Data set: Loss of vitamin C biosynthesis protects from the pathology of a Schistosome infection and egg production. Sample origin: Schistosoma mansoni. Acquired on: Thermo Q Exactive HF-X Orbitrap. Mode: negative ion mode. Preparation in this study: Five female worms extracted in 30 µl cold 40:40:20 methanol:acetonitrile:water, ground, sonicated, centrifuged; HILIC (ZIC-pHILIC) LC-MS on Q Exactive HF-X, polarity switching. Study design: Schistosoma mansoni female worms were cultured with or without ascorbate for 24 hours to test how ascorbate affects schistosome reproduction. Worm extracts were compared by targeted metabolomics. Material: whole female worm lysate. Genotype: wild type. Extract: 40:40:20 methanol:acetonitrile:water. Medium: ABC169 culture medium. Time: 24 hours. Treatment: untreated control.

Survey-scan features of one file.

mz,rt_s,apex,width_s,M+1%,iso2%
115.004,284,7.9e6,5,-,-
141.017,289,1.6e7,22,-,-
130.087,289,1.1e7,11,-,-
176.093,289,4.2e6,59,-,-
115.004,291,1.0e7,9,4,-
237.091,291,3.4e6,16,-,-
119.035,293,1.1e7,5,-,-
237.091,296,4.2e6,6,-,-
176.093,297,8.2e6,8,-,-
156.991,297,4.4e6,26,-,-
87.009,299,7.2e6,13,-,-
164.072,300,5.9e7,15,9,-
176.093,302,1.1e7,5,-,-
146.966,302,9.6e6,14,-,-
130.087,304,6.3e7,9,4,-
237.091,305,6.2e6,9,-,-
89.024,305,5.2e6,7,-,-
156.991,305,4.7e6,23,5,-
89.024,310,2.0e7,5,-,-
141.017,310,1.7e7,28,-,-
218.103,311,5.8e6,10,11,-
89.024,313,9.5e7,5,-,-
89.024,314,1.7e8,3,5,-
130.087,316,1.3e8,17,5,-
176.093,316,2.1e7,24,-,-
131.091,316,8.4e6,11,3,-
186.046,317,1.8e7,5,-,-
89.024,318,4.5e8,3,2,-
89.024,319,5.4e8,7,2,-
94.981,319,2.9e7,3,-,-
201.038,319,3.5e6,14,-,-
89.024,321,7.4e8,5,-,-
89.024,322,9.0e8,7,-,-
188.045,322,8.1e6,17,-,-
187.044,322,5.1e6,12,-,-
206.103,322,3.8e6,12,11,-
89.024,325,1.1e9,5,4,-
94.981,325,2.6e8,5,-,-
187.042,326,1.3e8,16,-,-
186.046,326,3.1e7,14,5,-
79.957,326,2.6e7,7,-,-
89.024,327,1.4e9,3,0,-
179.056,327,3.6e6,15,-,-
130.087,328,5.5e7,11,-,-
90.028,328,4.4e7,5,-,-
308.048,328,7.6e6,10,12,10
87.009,328,5.5e6,29,-,-
89.024,329,1.4e9,7,0,-
94.981,330,5.1e8,6,-,-
190.969,331,9.4e6,8,-,-
212.951,331,7.6e6,9,-,-
94.981,333,5.6e8,6,1,4
79.957,333,4.1e7,6,-,-
89.026,333,5.7e6,9,-,-
237.091,334,1.6e8,5,-,-
136.040,334,8.3e7,12,7,-
355.062,334,5.9e6,9,11,-
95.980,334,3.4e6,9,-,-
79.957,335,3.4e7,5,-,-
333.080,335,1.0e7,8,11,10
94.963,335,5.6e6,11,-,-
94.964,335,3.9e6,15,-,-
148.044,336,1.1e7,12,-,-
94.998,336,4.4e6,18,-,-
307.112,336,3.8e6,12,20,-
128.035,337,4.4e7,6,-,-
287.058,337,1.3e7,14,9,-
285.029,337,8.3e6,7,-,-
116.072,337,5.7e6,5,-,-
148.044,339,1.0e7,5,7,5
128.035,340,7.6e7,5,0,-
237.091,343,6.9e8,8,9,4
128.035,343,8.7e7,5,0,-
116.072,343,2.2e7,6,-,-
130.087,343,9.2e6,11,-,-
497.172,343,7.1e6,14,22,9
129.039,343,4.3e6,9,9,-
238.089,343,3.5e6,9,-,-
475.190,344,2.5e7,8,19,10
238.091,344,3.5e6,9,-,-
387.074,345,4.0e7,6,15,2
386.078,345,1.0e7,6,-,-
237.084,345,6.5e6,8,-,-
128.035,346,7.7e7,7,-,-
203.083,346,6.2e6,19,12,9
129.019,346,3.9e6,8,-,-
105.019,346,3.8e6,8,-,-
237.161,346,3.8e6,9,11,-
303.053,346,3.7e6,5,-,-
174.017,346,3.4e6,8,5,-
189.040,347,1.8e8,8,7,1
114.056,350,8.7e6,6,-,-
78.919,350,3.5e6,7,-,-
150.889,351,5.9e6,7,-,-
80.917,351,5.4e6,6,-,-
92.928,351,4.5e6,7,-,-
215.067,351,3.4e6,10,-,-
89.024,352,5.5e7,3,-,-
256.059,352,5.9e6,8,8,37
259.130,352,3.9e6,12,12,-
